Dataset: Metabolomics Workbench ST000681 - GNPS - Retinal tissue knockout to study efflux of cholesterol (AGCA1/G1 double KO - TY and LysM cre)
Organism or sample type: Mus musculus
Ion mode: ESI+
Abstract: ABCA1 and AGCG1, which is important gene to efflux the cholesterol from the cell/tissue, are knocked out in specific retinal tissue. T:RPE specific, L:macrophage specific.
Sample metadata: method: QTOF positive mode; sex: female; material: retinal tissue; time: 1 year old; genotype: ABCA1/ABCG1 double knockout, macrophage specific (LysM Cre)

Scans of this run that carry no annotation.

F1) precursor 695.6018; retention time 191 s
59.0619 2
327.2207 5
329.2422 100
341.2360 6
345.2336 3
350.3039 3
351.3067 88
367.2840 16
389.2610 6
580.5342 18
602.3565 12
607.4989 8
618.3290 25
631.5105 2
638.4337 8
667.5162 65
673.5342 54
695.5963 34

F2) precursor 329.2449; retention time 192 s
62.0630 2
98.9878 1
174.9903 2
252.9968 1
267.1933 2
269.1842 2
302.1444 64
302.1998 2
302.3085 15
329.2412 100

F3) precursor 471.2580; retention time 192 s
301.1433 7
368.2853 65
413.2656 100
413.3268 6
471.2560 85

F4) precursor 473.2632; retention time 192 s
59.0630 11
301.1395 4
368.2849 39
413.2635 73
413.3257 4
471.2552 100
471.3838 2
473.2613 30

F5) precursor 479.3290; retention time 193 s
59.0624 7
301.1436 4
345.2427 3
368.2827 26
413.2640 51
413.3194 2
413.4519 2
471.2531 100
473.2615 44
473.3179 2
473.3413 7
473.4082 3
479.3239 7

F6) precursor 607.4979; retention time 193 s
191.1044 2
253.1063 2
271.1208 4
301.1426 7
323.2269 3
329.2432 4
341.2371 8
359.2439 3
413.2633 5
471.2595 10
473.2616 4
479.3278 2
523.4017 7
540.4278 12
545.3838 100
607.5005 12

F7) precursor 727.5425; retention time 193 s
271.1169 3
301.1432 7
327.2222 7
329.2426 4
341.2359 26
345.2347 3
359.2492 8
383.2474 6
413.2695 4
443.2654 24
471.2591 6
523.3983 6
540.4282 7
545.3820 73
607.3817 16
607.4940 32
667.5187 100
727.5427 11

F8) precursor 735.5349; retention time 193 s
301.1398 3
327.2194 12
329.2476 2
341.2363 14
345.2330 6
359.2473 5
383.2461 5
443.2682 22
523.4004 3
540.4220 5
545.3800 39
607.3847 10
607.4963 17
667.5201 100
727.4451 2
727.4799 4
727.5398 7
735.5436 23

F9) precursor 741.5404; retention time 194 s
327.2184 6
341.2390 13
345.2321 4
359.2513 4
383.2493 5
443.2679 17
523.3909 3
540.4152 3
545.3827 30
607.3933 7
607.4960 19
667.5187 100
727.3765 5
727.4530 5
727.5326 3
735.4490 5
735.5419 37
741.5402 30

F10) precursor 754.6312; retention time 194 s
341.2340 11
345.2420 5
359.2445 5
383.2482 5
443.2640 22
545.3754 22
545.3979 10
607.3896 6
607.4919 17
667.5204 100
727.4750 9
727.5389 6
735.4779 7
735.5422 44
741.4322 7
741.4724 4
741.5444 75
754.6221 6

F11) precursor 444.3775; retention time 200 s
59.0624 100
74.0966 4
139.1104 4
151.1549 5
175.1342 7
203.1253 7
234.1743 4
341.2342 5
342.2370 12
360.2413 5
363.2867 7
377.3392 6
384.2624 7
409.3781 4
427.3140 5
427.3590 5
427.3763 15
444.3824 82

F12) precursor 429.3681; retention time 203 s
59.0629 19
147.0638 4
175.1291 4
241.1824 7
259.1906 17
284.2948 21
366.2508 5
366.2716 11
367.2683 21
367.3491 4
371.3145 84
384.2980 8
384.3392 22
388.2378 7
388.3481 4
388.3843 5
425.2191 5
425.3214 100

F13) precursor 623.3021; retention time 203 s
59.0622 43
241.1788 8
259.1909 19
284.2938 17
363.1767 20
366.2799 11
367.2642 8
371.3117 58
384.3346 10
419.2399 18
425.3234 89
429.2407 81
429.3272 22
429.3786 6
475.2952 24
492.3330 12
492.4020 35
623.3043 100

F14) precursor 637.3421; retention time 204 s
165.0316 8
353.1855 14
363.1684 13
367.2787 7
371.3166 40
384.3022 8
384.3337 9
425.3241 59
429.2425 59
429.3203 7
429.3676 7
475.2982 15
492.4043 19
492.4357 8
581.2235 9
581.2720 28
623.2994 100
623.4321 10

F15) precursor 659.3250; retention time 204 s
353.1880 6
371.3130 5
384.3307 3
393.0840 3
425.3203 7
429.2394 6
475.3051 3
492.4092 2
525.1879 3
581.2738 10
623.2954 13
623.4276 3
637.3210 100

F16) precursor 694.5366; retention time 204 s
353.1852 3
407.2516 2
425.3194 4
429.2319 2
579.5331 27
581.2767 5
623.3005 9
637.3232 67
659.2917 100
677.2893 2
694.5391 5

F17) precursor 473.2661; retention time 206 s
59.0622 11
301.1466 4
391.2863 8
413.2676 100
449.3431 36
458.3707 2
473.2615 11

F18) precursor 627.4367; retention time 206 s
59.0638 14
301.1416 10
311.2881 3
391.2861 8
413.2674 100
449.3347 31
449.3640 5
458.4153 9
473.2565 17
473.2817 7
473.3516 2
473.4001 2
473.4191 3
478.2312 3
478.2961 3
478.3406 4
478.3925 90
627.4327 23

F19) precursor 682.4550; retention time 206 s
59.0625 6
119.0841 4
311.2940 4
391.2881 6
413.2678 96
413.3144 4
415.2905 5
449.3413 38
458.4296 7
473.2654 30
473.3503 10
478.3918 100
531.2610 5
625.4700 3
627.3840 4
627.4390 62
627.5261 6
665.3511 16

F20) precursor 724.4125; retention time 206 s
88.1126 18
133.0638 4
411.1747 5
413.2658 100
449.3431 38
458.4349 5
473.2717 33
473.3316 5
478.3888 95
531.2774 12
627.4335 45
627.4570 17
627.4960 8
627.5082 13
665.3621 12
682.3689 16
682.4601 39
682.5543 10

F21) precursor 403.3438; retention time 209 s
59.0626 12
125.1060 6
149.0242 6
251.0464 17
251.1244 8
301.1466 7
328.2662 5
328.2946 10
331.2081 7
341.3614 6
343.2506 5
346.3081 5
363.2504 94
363.2867 75
368.3031 6
385.3305 100
386.3282 8
386.3461 7

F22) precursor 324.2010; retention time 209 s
55.0620 9
57.0347 31
59.0520 77
71.0524 20
87.0427 84
97.0640 12
101.0555 6
115.0759 89
115.0837 13
131.0679 13
149.0216 90
191.1861 16
271.1920 39
289.2002 100
307.2031 31

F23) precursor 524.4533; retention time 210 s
133.0880 11
149.0258 12
195.1174 18
251.0445 16
307.2056 11
324.2073 15
324.2308 17
324.3260 14
363.2818 17
380.2675 33
380.2850 20
429.0813 20
464.2816 18
464.3352 16
464.3763 50
507.3991 11
507.4201 20
524.4478 100

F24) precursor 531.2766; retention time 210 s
119.0851 98
133.0635 30
135.0802 3
235.1459 4
243.1048 3
263.1268 5
307.1199 4
363.3023 3
380.2665 3
380.3551 3
397.2094 10
411.1851 6
464.3751 6
507.4246 10
524.3165 8
524.3826 6
524.4572 18
531.2736 100

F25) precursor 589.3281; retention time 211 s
59.0627 41
119.0855 4
133.0641 5
235.1492 3
243.0992 2
307.1204 3
397.1959 9
411.1738 4
464.3766 3
507.4268 3
524.3148 3
524.3490 3
524.4484 9
531.2731 75
531.3750 2
531.4127 4
531.4443 3
589.3283 100

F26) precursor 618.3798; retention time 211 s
88.1135 6
307.1178 2
311.2495 2
397.2008 5
507.4171 2
524.3666 4
524.4500 3
531.2758 49
531.4243 2
589.3264 100
589.4266 6
589.4536 3
589.4872 3
618.3804 18

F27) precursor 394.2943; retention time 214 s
59.0631 1
71.0871 1
116.1430 1
133.0852 4
149.0230 19
150.0262 25
151.0277 27
152.0307 10
167.0328 2
168.0349 3
169.0383 6
170.0420 3
177.1120 1
195.1226 25
281.1643 3
282.1688 3
377.3269 21
394.2997 100

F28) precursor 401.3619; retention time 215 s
57.0724 3
67.0551 3
88.1127 3
109.1004 25
127.1108 8
239.2355 4
251.1836 3
261.1124 2
293.1817 2
293.2013 3
301.1419 20
310.2364 3
310.3124 11
365.1345 5
365.2132 3
365.2679 5
365.3337 26
383.3368 100

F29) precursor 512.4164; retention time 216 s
133.0813 6
133.0919 5
310.3120 5
327.2013 9
365.3376 17
383.3393 40
419.3734 12
423.2868 8
423.3452 100
436.2888 5
436.3400 12
436.3907 4
459.4629 4
494.2385 5
494.2549 9
494.3527 4
494.3940 6
494.4439 8

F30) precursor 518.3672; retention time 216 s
159.0643 33
327.2009 13
365.3374 11
381.2986 21
383.3333 27
383.3598 13
391.3416 7
419.3658 7
423.3448 100
436.3354 7
436.3907 8
441.3118 7
494.3615 8
494.4401 14
495.4016 9
512.3359 9
512.4134 19
512.4594 13

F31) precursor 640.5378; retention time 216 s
159.0635 46
301.1413 15
365.3383 14
381.2993 43
383.3433 40
419.3712 12
423.3441 100
436.3442 17
441.3154 12
494.4361 14
501.3404 10
512.3264 18
512.3683 15
512.4178 32
518.2894 10
518.3676 15
518.4220 10
640.5350 44

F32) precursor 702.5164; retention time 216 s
159.0630 14
177.0900 14
301.1390 11
327.1893 12
365.3458 12
381.2960 31
383.3286 12
383.3522 27
423.3469 100
441.3165 11
483.3698 13
501.3508 11
512.3528 18
512.4138 39
518.3907 16
623.4971 13
640.5391 59
702.5145 31

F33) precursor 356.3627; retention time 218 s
59.0618 100
159.1159 3
177.0889 3
203.1335 3
249.1856 5
285.1283 2
303.2903 3
320.1875 10
320.2529 2
320.2935 71
339.2152 7
339.3180 16
356.3586 14

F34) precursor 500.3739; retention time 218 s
59.0560 14
175.1319 21
233.1807 9
249.1871 12
253.1401 8
291.2150 7
320.2405 11
320.2927 96
339.3233 35
356.1062 13
356.1959 10
356.2203 9
356.3000 14
356.3483 20
356.3685 21
483.3454 29
483.3676 16
500.3767 100

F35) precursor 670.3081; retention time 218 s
329.0968 2
500.3846 3
541.1573 9
597.2210 27
653.2834 100
670.3090 22

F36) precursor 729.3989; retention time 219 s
541.1599 11
597.2184 33
653.2846 100
670.3123 16
729.3975 8

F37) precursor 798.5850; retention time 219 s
149.0228 20
167.0329 8
279.1589 9
391.2843 100
541.1566 5
597.2237 14
653.2794 56
670.3089 9
729.3980 10
729.6050 2
798.5875 10

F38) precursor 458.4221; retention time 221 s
88.1129 2
267.2667 8
267.2830 2
285.2783 4
298.3086 22
312.3268 9
341.0924 3
341.3073 55
359.3162 29
359.3674 4
376.3357 5
381.2337 3
381.2982 100

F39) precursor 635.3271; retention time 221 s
163.1097 4
219.1743 7
267.2660 4
279.1101 2
298.3073 10
312.3273 4
341.3036 21
359.2054 3
359.3144 9
361.0969 3
376.3261 2
381.2962 49
458.2937 3
458.3471 2
467.1391 7
523.2021 18
579.2618 24
635.3235 100

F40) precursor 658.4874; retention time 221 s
163.1118 3
177.0888 17
219.1756 6
271.2082 2
298.3144 2
341.3057 8
359.3163 4
361.0960 4
381.2953 19
458.2877 2
467.1410 8
523.2005 18
579.2665 24
635.3233 100
635.4351 5
658.4906 42

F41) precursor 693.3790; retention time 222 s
59.0631 14
177.0899 15
301.1403 6
302.1446 5
341.3041 5
381.2991 10
413.2661 7
414.2666 10
415.2706 8
459.2566 4
467.1342 5
523.1909 6
523.2133 7
579.2606 19
635.3276 61
658.3152 38
658.4866 58
693.3784 100

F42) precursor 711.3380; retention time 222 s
59.0622 16
177.0914 2
301.1380 2
302.1451 4
381.2946 3
413.2612 5
414.2684 9
415.2724 9
523.2042 6
579.2584 7
633.3032 2
635.3265 25
658.3155 15
658.4917 21
693.2514 4
693.3785 81
693.5046 2
711.3303 100

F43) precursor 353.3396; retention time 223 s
59.0617 11
74.0970 14
127.0821 8
256.2654 48
279.0985 8
293.1955 9
319.3030 11
321.1810 16
321.2009 14
336.3343 28
337.1463 9
337.2085 29
337.2700 26
337.3536 8
338.2247 100
338.2911 10
338.3394 96
338.3698 12

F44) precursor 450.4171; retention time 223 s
59.0621 100
60.0647 10
60.0835 8
133.0860 4
149.0226 3
151.0957 9
256.2622 4
321.1935 2
336.3312 6
338.2202 8
338.3398 8
347.3145 26
353.2106 3
353.2643 9
353.3018 2
353.3431 4
433.3901 8
450.4118 10

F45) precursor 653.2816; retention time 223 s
151.0944 8
338.2257 8
338.3427 10
347.3160 46
353.2285 4
353.2654 6
353.2950 4
353.3480 4
433.2971 4
433.3875 15
450.3432 100
450.4179 19
541.1723 6
580.2616 8
597.2153 12
597.2429 6
636.3296 26
653.2855 58

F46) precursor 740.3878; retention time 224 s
279.1599 3
301.1418 30
391.2855 14
413.2678 100
636.3313 2
653.2943 2
691.4218 28

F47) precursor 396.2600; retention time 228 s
59.0636 15
87.0429 4
101.0591 11
152.0587 4
217.1373 4
228.1046 6
247.0434 4
275.2740 5
292.9788 4
319.3007 15
336.3285 32
340.3702 11
341.0910 29
341.1098 14
358.1885 5
358.3100 40
358.3652 100
396.2574 37

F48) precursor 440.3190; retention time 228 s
59.0527 7
87.0450 10
173.1178 7
175.1293 9
203.1306 11
274.9790 7
292.9903 8
319.3006 29
336.1262 8
336.3295 35
341.0877 9
341.1010 21
358.3112 30
358.3704 100
396.2566 38
396.2870 7
396.3333 7
405.3649 8

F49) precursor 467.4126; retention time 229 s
59.0619 13
171.1383 15
292.9868 14
319.2937 23
336.3360 30
341.0936 21
358.3061 40
358.3684 81
391.3061 19
396.2592 22
396.2899 12
423.3011 16
440.2871 81
440.3198 100
440.3674 16
464.2974 20
464.3643 89
464.3848 77

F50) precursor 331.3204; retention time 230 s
57.0757 3
59.0634 12
65.0431 9
88.1186 10
91.0545 34
92.0600 24
136.1157 4
149.0260 100
150.0256 43
150.0355 21
206.1008 20

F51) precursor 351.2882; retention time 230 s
59.0635 3
84.0824 2
127.0831 2
149.0220 13
150.0273 12
150.0376 3
151.0997 3
176.9854 7
206.0907 8
239.2323 3
314.1519 6
314.3150 3
331.1382 2
331.1627 3
331.2063 98
331.2744 2
331.3142 5
351.2845 100

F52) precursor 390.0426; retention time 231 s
102.1274 4
149.0201 14
150.0237 7
167.0347 4
252.9959 4
314.1389 7
331.2081 48
331.2589 4
331.3348 5
351.1022 10
351.1262 8
351.1908 11
351.2178 12
351.2408 6
351.2878 100
351.3256 5
351.3503 16
373.3231 11

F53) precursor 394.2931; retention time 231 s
59.0623 11
133.0847 13
149.0229 59
150.0247 70
151.0278 65
152.0302 25
169.0398 14
195.1204 43
282.1699 9
314.1406 9
331.2137 36
351.1844 8
351.2401 10
351.2862 100
377.3287 14
390.2533 39
390.3023 25
390.3533 14

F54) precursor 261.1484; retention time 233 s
56.9658 9
59.0563 10
59.0617 5
98.9722 75
140.0020 48
141.0033 32
158.0119 100
177.0070 60
178.0141 45
196.0183 10
222.8038 31
222.9144 41
226.1672 41
227.1968 68
249.2777 22
249.8378 32

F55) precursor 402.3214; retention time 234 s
239.2415 5
261.1089 3
261.1327 3
311.1740 3
311.2200 4
311.2970 18
321.3105 6
338.2265 6
338.3423 47
355.1109 4
355.2146 3
355.2703 3
355.2957 3
355.3252 5
355.3490 3
385.2949 21
385.3390 5
402.3211 100

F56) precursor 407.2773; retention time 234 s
59.0618 2
129.1022 4
301.1444 2
311.2926 7
321.3158 4
335.2969 2
338.2220 3
338.3423 19
340.3670 2
355.2450 3
363.2857 3
385.2994 31
389.3386 2
402.1844 2
402.2190 3
402.3217 100
402.3927 14
407.2745 47

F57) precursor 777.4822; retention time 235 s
163.1105 10
179.1047 15
219.1723 62
311.2893 6
338.3441 17
363.2823 11
385.2979 21
385.3265 6
402.3239 100
402.3898 15
407.2350 7
407.2754 98
407.3230 28
407.3603 13
524.2789 9
648.3240 31
704.3836 6
742.4501 8

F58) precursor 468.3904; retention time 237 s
133.0851 5
175.0122 5
177.0885 8
199.0713 5
283.1740 30
299.1637 9
312.3260 100
317.1143 3
353.3178 4
381.3182 8
399.2060 7
399.2520 29
399.3165 44
436.3818 3
451.3555 8
451.3818 3
451.4171 6
468.3893 45

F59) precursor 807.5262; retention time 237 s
177.0906 9
184.0739 14
219.1728 26
283.1745 38
299.1667 6
312.3262 52
399.2463 11
399.2831 6
399.3168 16
399.3481 7
415.2650 6
416.2752 5
433.3326 5
433.4022 5
451.3714 15
451.4010 11
468.3195 93
468.3829 100

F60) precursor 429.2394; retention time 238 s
59.0623 6
303.3043 9
321.3156 14
338.2151 7
338.3419 100
351.2564 2
379.2263 2
396.2589 17
396.3053 2
396.3686 3
396.3979 7
429.2419 93

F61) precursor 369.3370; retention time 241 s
59.0628 4
163.0743 45
301.1433 12
324.3269 7
343.1565 9
343.2877 3
351.3576 3
352.2319 3
352.2501 4
360.2022 8
360.2242 3
360.2477 4
360.2807 2
360.3232 100
360.3802 3

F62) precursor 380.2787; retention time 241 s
60.0830 4
102.1277 100
149.0210 4
163.0734 5
195.1205 8
251.0478 9
279.0924 3
301.1359 4
352.2433 6
360.3222 41
360.3679 3
363.3088 6
369.1742 3
369.2103 10
369.2696 4
369.2991 12
369.3386 12
369.3835 6

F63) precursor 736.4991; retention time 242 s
59.0630 7
184.0703 3
198.9926 3
203.1277 4
303.2891 60
360.3230 9
363.3174 3
380.2135 6
380.2806 8
380.3417 4
405.2762 4
405.3728 10
423.3224 12
423.3833 5
423.3980 4
440.2280 5
440.3071 100
736.5018 58

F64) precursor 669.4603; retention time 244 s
59.0621 18
219.1746 84
226.1744 5
279.0981 6
279.1617 7
289.1927 5
307.2137 13
307.3033 6
308.2118 8
324.2344 9
324.3256 100
325.1604 8
325.1897 6
325.2272 6
325.2623 7
325.3268 89
391.3189 12
596.3578 10

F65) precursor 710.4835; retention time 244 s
59.0612 5
219.1736 48
279.0997 3
293.2888 3
307.2998 5
324.2320 4
324.3253 22
325.2684 3
325.2870 3
325.3302 19
413.2654 5
596.3754 5
669.3255 7
669.3519 4
669.4142 5
669.4821 100
669.5570 16
710.4857 46

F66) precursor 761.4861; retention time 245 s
179.1060 4
219.1736 80
688.3934 4
744.4578 10
761.4859 100

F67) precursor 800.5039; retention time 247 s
392.2869 3
393.2914 2
766.4384 13
782.4147 100
800.4978 11

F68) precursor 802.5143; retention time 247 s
59.0624 7
391.2835 2
392.2871 5
393.2899 3
766.4412 6
782.4124 54
800.4955 17
800.6320 2
802.5103 100

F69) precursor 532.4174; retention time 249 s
59.0623 2
125.0965 3
189.1127 3
203.1272 5
227.1267 4
259.1542 16
313.2734 30
497.3848 100
515.3891 5
515.4135 3
532.4212 37

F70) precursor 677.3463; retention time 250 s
59.0623 7
203.1278 1
227.1297 1
259.1539 4
313.2737 10
435.3685 1
497.3856 42
515.3983 3
532.2015 1
532.2789 4
532.3732 10
532.4229 18
579.5384 8
617.1686 1
675.1791 1
677.3507 100

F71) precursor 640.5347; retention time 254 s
361.1566 2
563.2423 2
589.2875 14
619.2917 100
619.4148 4
619.4604 3
623.5068 4
640.5399 18

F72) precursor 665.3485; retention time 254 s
119.0855 25
133.0637 26
235.1467 10
237.1630 38
279.1244 10
307.1173 6
411.1814 13
413.1957 4
429.1879 10
531.2759 4
545.2523 7
589.2853 17
619.2943 100
623.5171 9
640.4343 4
640.4726 5
640.5374 56
665.3492 99

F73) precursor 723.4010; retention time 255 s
59.0623 11
133.0637 2
219.1708 3
237.1648 9
279.1223 3
307.1152 1
411.1789 5
429.1949 4
441.1893 3
531.2709 2
545.2686 2
589.2958 2
619.3020 16
640.5446 10
665.3511 39
665.4321 4
665.4932 6
723.4017 100

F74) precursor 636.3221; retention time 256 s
59.0628 3
325.3099 4
383.3460 4
400.2561 2
400.3781 38
563.2297 5
589.2818 12
619.2946 100
636.3243 13
